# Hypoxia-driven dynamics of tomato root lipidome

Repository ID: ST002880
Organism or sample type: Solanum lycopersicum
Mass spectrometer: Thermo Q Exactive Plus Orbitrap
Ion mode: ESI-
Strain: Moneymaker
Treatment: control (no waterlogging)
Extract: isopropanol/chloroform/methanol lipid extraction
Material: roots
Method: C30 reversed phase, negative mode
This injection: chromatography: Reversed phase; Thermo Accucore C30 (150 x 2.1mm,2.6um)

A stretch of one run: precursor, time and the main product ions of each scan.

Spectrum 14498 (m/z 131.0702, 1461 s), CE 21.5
strong (>30%): 131.070 113.925 99.924 87.044 85.064
medium (5-30%): 113.023 59.013

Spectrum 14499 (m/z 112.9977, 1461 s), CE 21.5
strong (>30%): 68.994

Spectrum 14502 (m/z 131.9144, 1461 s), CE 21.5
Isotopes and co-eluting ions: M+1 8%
strong (>30%): 115.919
medium (5-30%): 100.932 99.924

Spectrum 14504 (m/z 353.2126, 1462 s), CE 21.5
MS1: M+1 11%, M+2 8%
strong (>30%): 353.212
medium (5-30%): 70.332
weak (<5%): 213.942 123.246 112.502 77.774 70.336 59.407 53.937

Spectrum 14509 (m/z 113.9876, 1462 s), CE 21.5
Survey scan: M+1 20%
strong (>30%): 69.998 68.994
medium (5-30%): 113.988 97.930
weak (<5%): 59.049 57.033

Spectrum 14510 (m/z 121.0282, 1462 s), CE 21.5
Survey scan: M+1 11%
strong (>30%): 121.028
weak (<5%): 94.028 63.961 63.011 51.906

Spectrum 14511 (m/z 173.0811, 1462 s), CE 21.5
strong (>30%): 173.081 111.080
medium (5-30%): 129.878 129.091 116.927 99.924 59.012
weak (<5%): 145.035 127.111 115.919

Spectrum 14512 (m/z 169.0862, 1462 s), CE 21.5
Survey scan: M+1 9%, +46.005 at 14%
strong (>30%): 169.086 125.096
medium (5-30%): 125.060 123.080 97.064 71.049
weak (<5%): 126.100 83.048 63.948

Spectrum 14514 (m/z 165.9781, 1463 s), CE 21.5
strong (>30%): 165.978
weak (<5%): 123.080 89.924 74.062

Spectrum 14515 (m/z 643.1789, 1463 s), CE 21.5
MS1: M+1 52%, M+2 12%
strong (>30%): 158.974 115.919
medium (5-30%): 451.374 100.932
weak (<5%): 521.449 350.414 201.227 148.903

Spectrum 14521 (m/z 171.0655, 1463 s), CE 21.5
strong (>30%): 171.066 127.075
medium (5-30%): 158.062 127.111 109.065 99.080 71.049 71.046 71.041 69.043

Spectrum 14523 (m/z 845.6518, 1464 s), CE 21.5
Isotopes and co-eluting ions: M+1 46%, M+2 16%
strong (>30%): 823.981 769.502 453.397 453.272 395.258 335.762 83.929 67.930 61.045

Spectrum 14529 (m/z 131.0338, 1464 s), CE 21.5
strong (>30%): 113.925 87.044
medium (5-30%): 131.034 113.023 99.924 98.938 85.065 59.012
weak (<5%): 90.028

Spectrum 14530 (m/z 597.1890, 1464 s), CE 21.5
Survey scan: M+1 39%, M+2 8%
strong (>30%): 158.974 115.919
medium (5-30%): 112.984 100.932
weak (<5%): 271.052 169.974 124.070

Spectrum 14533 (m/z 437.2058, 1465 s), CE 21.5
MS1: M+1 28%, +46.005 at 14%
strong (>30%): 112.984
medium (5-30%): 68.994
weak (<5%): 406.971 212.246 104.028

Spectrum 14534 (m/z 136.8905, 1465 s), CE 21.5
strong (>30%): 136.891
medium (5-30%): 93.033
weak (<5%): 120.930 60.930

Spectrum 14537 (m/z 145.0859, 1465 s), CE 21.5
strong (>30%): 115.919 100.932
medium (5-30%): 116.919 101.059 83.049
weak (<5%): 145.086 116.927 101.932 99.924 99.080

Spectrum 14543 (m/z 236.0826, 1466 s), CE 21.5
strong (>30%): 178.040 176.024 174.008
medium (5-30%): 236.083 204.940 203.940 145.930 103.919 91.930 87.924

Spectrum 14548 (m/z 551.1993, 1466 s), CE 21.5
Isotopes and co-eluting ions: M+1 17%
strong (>30%): 112.984
medium (5-30%): 68.994
weak (<5%): 215.166 94.912

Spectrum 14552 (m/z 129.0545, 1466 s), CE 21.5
strong (>30%): 99.924 85.028
medium (5-30%): 129.055 101.023

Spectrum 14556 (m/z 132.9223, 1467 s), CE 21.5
strong (>30%): 115.919
medium (5-30%): 132.922 100.932
weak (<5%): 116.920

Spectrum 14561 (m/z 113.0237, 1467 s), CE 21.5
strong (>30%): 68.994

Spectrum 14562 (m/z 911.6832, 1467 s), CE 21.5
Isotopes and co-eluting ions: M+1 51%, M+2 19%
strong (>30%): 367.358 279.233
medium (5-30%): 253.093
weak (<5%): 895.155 795.314 560.123 414.363 217.184 115.082 87.007

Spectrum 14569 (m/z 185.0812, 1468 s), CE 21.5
strong (>30%): 185.081 156.894 141.091 140.899
medium (5-30%): 127.888 125.096 97.064 71.049 71.046 71.041

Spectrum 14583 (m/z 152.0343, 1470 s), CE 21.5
strong (>30%): 152.034
medium (5-30%): 128.969 120.896 91.930
weak (<5%): 114.049

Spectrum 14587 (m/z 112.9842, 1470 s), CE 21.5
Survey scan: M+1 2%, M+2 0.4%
strong (>30%): 68.994
medium (5-30%): 112.984

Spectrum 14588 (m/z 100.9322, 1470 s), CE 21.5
strong (>30%): 100.932 100.925 99.924
weak (<5%): 101.023 100.967 100.960 100.901

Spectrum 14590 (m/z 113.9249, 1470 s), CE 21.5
strong (>30%): 113.925 69.998 68.994
medium (5-30%): 97.930
weak (<5%): 59.049 57.033

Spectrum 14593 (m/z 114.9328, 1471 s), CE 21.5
strong (>30%): 114.933 99.924 68.994
medium (5-30%): 97.930 70.018

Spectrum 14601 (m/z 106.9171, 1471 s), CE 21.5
strong (>30%): 106.917 89.924 71.041
medium (5-30%): 97.110 83.012 71.045 65.997

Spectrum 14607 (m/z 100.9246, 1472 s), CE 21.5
strong (>30%): 100.925
medium (5-30%): 70.310
weak (<5%): 70.305

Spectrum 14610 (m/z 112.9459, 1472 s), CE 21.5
strong (>30%): 68.994

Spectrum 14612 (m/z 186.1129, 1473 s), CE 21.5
strong (>30%): 186.113 125.096
medium (5-30%): 158.892 142.897
weak (<5%): 142.095 141.904

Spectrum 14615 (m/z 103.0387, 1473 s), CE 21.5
strong (>30%): 57.033
medium (5-30%): 103.039 100.925 59.049

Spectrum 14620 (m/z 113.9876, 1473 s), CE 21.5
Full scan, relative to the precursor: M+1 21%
strong (>30%): 69.998 68.994
medium (5-30%): 113.988 97.930
weak (<5%): 59.049 57.033

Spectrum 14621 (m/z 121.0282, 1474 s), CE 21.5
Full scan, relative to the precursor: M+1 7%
strong (>30%): 121.028
weak (<5%): 94.029 91.017 56.050

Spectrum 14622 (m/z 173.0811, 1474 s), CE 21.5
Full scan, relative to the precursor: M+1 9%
strong (>30%): 173.081 111.080
medium (5-30%): 129.091 116.927 115.919 99.924
weak (<5%): 145.034 129.878 127.112 59.012

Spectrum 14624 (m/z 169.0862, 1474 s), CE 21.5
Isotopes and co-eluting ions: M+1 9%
strong (>30%): 169.086 125.096
medium (5-30%): 97.064
weak (<5%): 160.965 155.989 141.090 125.060 89.105 71.049

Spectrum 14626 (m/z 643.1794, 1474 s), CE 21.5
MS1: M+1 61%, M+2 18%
strong (>30%): 158.975 115.919
medium (5-30%): 100.932
weak (<5%): 494.063 403.029 385.457 279.946 258.263 184.060 101.125

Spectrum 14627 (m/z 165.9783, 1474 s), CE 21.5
strong (>30%): 165.978
weak (<5%): 143.964 114.102 61.048

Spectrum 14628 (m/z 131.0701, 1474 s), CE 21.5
strong (>30%): 131.070 113.925 99.924 87.044
medium (5-30%): 85.064 71.945 69.033 59.012

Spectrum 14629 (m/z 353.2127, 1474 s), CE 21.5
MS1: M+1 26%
strong (>30%): 353.212
weak (<5%): 283.213 170.068 123.983 81.906

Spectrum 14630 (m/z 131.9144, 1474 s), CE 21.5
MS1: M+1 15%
strong (>30%): 115.919
medium (5-30%): 100.932 99.924

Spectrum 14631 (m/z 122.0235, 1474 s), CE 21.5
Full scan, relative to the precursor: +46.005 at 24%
strong (>30%): 122.023
medium (5-30%): 95.013 94.028 69.914 59.067

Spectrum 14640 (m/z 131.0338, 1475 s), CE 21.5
strong (>30%): 131.034 113.925 99.924 87.044
medium (5-30%): 113.023 98.938 94.871 85.064 85.028

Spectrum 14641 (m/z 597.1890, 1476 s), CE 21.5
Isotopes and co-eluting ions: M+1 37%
strong (>30%): 158.975 115.919
medium (5-30%): 112.984 100.932
weak (<5%): 564.740 558.742 147.169

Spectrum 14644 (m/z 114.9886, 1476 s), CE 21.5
strong (>30%): 99.924 68.994
medium (5-30%): 114.988 97.930
weak (<5%): 71.049

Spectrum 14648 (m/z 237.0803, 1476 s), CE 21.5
strong (>30%): 204.940 162.893 161.885 147.011
medium (5-30%): 237.077 179.043 175.007 148.954 104.928 92.927

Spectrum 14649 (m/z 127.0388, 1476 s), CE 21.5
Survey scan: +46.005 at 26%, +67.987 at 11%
strong (>30%): 127.039 111.911 83.049 71.050 71.047 71.043
medium (5-30%): 100.041

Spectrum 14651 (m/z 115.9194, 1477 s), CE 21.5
strong (>30%): 115.919
medium (5-30%): 99.924

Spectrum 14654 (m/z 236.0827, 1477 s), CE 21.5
strong (>30%): 178.040 176.024
medium (5-30%): 236.084 204.939 203.940 190.928 174.009 161.894 103.919 91.930

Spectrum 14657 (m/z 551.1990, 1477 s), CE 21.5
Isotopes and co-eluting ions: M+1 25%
strong (>30%): 112.984
medium (5-30%): 68.994

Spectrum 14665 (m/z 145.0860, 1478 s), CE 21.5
strong (>30%): 115.919 100.932
medium (5-30%): 116.919 101.059 83.049
weak (<5%): 145.086 116.927 101.932 99.924 99.080

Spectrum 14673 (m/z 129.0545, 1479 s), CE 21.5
strong (>30%): 129.055 101.023 99.924 85.028
medium (5-30%): 87.929 70.959

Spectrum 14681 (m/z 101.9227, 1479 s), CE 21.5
strong (>30%): 101.923 99.924
medium (5-30%): 71.046 71.042
weak (<5%): 71.037 57.033

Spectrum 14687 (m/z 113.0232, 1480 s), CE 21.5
strong (>30%): 68.994

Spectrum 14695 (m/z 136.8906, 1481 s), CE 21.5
strong (>30%): 136.891 93.033
medium (5-30%): 69.926 69.921
weak (<5%): 108.898 91.088

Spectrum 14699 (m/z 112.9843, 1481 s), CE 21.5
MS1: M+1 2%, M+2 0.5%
strong (>30%): 68.994
medium (5-30%): 112.984

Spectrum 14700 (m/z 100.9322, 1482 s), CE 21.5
strong (>30%): 100.932
weak (<5%): 83.929

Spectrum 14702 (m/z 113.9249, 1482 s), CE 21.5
strong (>30%): 113.925 69.998 68.994
medium (5-30%): 97.930
weak (<5%): 70.028 59.049 57.033

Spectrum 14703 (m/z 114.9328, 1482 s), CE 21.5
strong (>30%): 114.933 99.924 68.994
medium (5-30%): 97.930
weak (<5%): 93.006 71.049

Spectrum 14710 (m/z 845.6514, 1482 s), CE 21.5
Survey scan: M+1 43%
strong (>30%): 601.007 158.974 107.097 73.995

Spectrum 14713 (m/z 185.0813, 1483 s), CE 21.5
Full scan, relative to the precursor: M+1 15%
strong (>30%): 185.081 156.894 141.091 140.899
medium (5-30%): 139.888 138.889 125.096 123.080 71.047 71.043

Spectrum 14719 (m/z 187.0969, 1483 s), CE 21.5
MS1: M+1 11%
strong (>30%): 187.097 125.096
medium (5-30%): 159.893 158.892 142.897 71.041
weak (<5%): 143.898 143.070 126.099 71.036

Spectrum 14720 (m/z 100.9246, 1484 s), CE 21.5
strong (>30%): 100.932 100.925 99.924
weak (<5%): 101.023 100.966

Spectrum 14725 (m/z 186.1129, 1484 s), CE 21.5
strong (>30%): 186.113 125.096
medium (5-30%): 158.892 142.897
weak (<5%): 174.211 165.032 139.888 127.888 100.931 61.021

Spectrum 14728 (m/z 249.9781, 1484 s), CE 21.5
strong (>30%): 103.919

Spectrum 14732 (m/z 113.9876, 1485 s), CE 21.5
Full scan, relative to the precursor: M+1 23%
strong (>30%): 69.998 68.994
medium (5-30%): 113.988
weak (<5%): 97.930 71.099 68.937 59.049

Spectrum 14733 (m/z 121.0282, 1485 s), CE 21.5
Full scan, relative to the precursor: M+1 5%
strong (>30%): 121.028
weak (<5%): 104.894 94.028 67.097

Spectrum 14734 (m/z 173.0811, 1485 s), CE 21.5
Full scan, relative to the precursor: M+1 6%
strong (>30%): 173.081 111.080
medium (5-30%): 129.878 129.091 129.055 128.939 116.927 115.919 59.012
weak (<5%): 145.034

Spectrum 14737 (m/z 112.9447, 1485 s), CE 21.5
strong (>30%): 68.994

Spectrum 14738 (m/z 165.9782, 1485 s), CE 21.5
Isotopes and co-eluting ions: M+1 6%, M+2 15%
strong (>30%): 165.978
weak (<5%): 84.049 84.034 59.887

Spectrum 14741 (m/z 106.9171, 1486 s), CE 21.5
strong (>30%): 106.917 70.470
medium (5-30%): 90.922 89.924 89.418 60.206 57.149

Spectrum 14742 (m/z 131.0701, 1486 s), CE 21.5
strong (>30%): 131.070 113.925 87.044
medium (5-30%): 99.925 75.905

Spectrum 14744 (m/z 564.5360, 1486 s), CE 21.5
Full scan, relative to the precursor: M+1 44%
strong (>30%): 564.537
medium (5-30%): 71.049 71.045
weak (<5%): 294.865 265.753 209.120 98.051 74.023

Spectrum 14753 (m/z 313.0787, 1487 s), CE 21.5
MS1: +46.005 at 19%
strong (>30%): 91.021 75.007
medium (5-30%): 255.233
weak (<5%): 77.103

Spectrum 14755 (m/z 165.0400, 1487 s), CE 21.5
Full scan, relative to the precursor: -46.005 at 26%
strong (>30%): 165.040 149.009 121.028
medium (5-30%): 149.987 111.065

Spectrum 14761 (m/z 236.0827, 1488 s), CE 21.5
strong (>30%): 178.040 176.024 70.024
medium (5-30%): 236.082 174.009 145.930 103.919 91.930 87.924 70.029

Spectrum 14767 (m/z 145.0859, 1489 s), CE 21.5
strong (>30%): 115.919 100.932
medium (5-30%): 145.086 116.920 101.059 99.080 83.049
weak (<5%): 116.927 101.932 99.924

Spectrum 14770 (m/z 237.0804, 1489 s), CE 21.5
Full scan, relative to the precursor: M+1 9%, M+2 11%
strong (>30%): 204.940 148.954 147.011 108.923 104.927 92.928 71.048 71.044
medium (5-30%): 237.081 179.044

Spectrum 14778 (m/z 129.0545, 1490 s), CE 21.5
strong (>30%): 129.054 85.028 70.093 70.089
medium (5-30%): 101.023 99.924 99.912

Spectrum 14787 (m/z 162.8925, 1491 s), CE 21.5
strong (>30%): 162.893
medium (5-30%): 119.049 118.991
weak (<5%): 159.810 77.003

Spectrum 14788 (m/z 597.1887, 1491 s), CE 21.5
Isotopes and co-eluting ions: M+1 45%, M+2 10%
strong (>30%): 158.975 115.919
medium (5-30%): 112.984 100.932
weak (<5%): 536.787 467.700 331.806 73.009 53.012

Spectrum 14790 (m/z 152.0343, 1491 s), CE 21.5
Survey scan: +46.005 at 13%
strong (>30%): 152.034
medium (5-30%): 122.036 109.028 91.930
weak (<5%): 96.924 83.978

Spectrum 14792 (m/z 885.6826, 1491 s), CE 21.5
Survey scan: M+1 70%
strong (>30%): 432.872 429.060 316.742 141.837

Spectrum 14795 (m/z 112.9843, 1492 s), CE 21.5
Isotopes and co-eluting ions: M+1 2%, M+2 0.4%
strong (>30%): 68.994
medium (5-30%): 112.984

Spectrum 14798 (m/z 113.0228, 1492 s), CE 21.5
strong (>30%): 68.994

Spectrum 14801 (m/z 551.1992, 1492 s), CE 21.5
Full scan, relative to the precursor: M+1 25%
strong (>30%): 112.984
medium (5-30%): 68.994
weak (<5%): 347.833

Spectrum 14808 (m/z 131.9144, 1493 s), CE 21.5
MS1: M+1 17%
strong (>30%): 115.919
medium (5-30%): 100.932 99.924

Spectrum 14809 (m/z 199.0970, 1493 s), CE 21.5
strong (>30%): 199.097 166.890 156.894 155.106 110.942 71.044
medium (5-30%): 182.860 152.915 96.925 71.048

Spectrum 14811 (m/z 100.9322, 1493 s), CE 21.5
strong (>30%): 100.932 100.925 99.924
weak (<5%): 101.023 100.966 100.901

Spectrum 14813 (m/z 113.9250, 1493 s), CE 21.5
strong (>30%): 113.925 69.998 68.994
medium (5-30%): 97.930
weak (<5%): 59.049 57.033

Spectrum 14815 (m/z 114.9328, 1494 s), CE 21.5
strong (>30%): 114.933 99.924 68.994
medium (5-30%): 97.930 70.019
weak (<5%): 71.049 69.998

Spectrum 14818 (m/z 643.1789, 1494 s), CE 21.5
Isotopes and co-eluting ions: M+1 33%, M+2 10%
strong (>30%): 158.975 115.919
medium (5-30%): 100.932
weak (<5%): 609.906 499.776 481.074 359.673 305.256 112.985 69.019

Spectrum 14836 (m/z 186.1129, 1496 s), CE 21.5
strong (>30%): 186.113 125.096
medium (5-30%): 158.892 142.897 141.904 139.889 127.888 69.918 69.914
weak (<5%): 52.983

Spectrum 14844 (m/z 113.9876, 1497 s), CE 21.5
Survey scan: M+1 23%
strong (>30%): 69.998 68.994
medium (5-30%): 113.988 97.930
weak (<5%): 59.049

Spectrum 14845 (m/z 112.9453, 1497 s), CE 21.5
strong (>30%): 68.994

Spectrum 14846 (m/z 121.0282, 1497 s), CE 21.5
strong (>30%): 121.028
medium (5-30%): 94.028
weak (<5%): 110.105 90.084 84.044

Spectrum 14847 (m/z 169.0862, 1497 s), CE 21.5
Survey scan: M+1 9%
strong (>30%): 169.086 125.096
medium (5-30%): 125.059 71.049
weak (<5%): 97.065 81.070

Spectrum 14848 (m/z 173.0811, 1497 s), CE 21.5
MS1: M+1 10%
strong (>30%): 173.081 111.080
medium (5-30%): 129.878 129.091 116.927 99.924 69.917 59.012
weak (<5%): 127.111 69.913
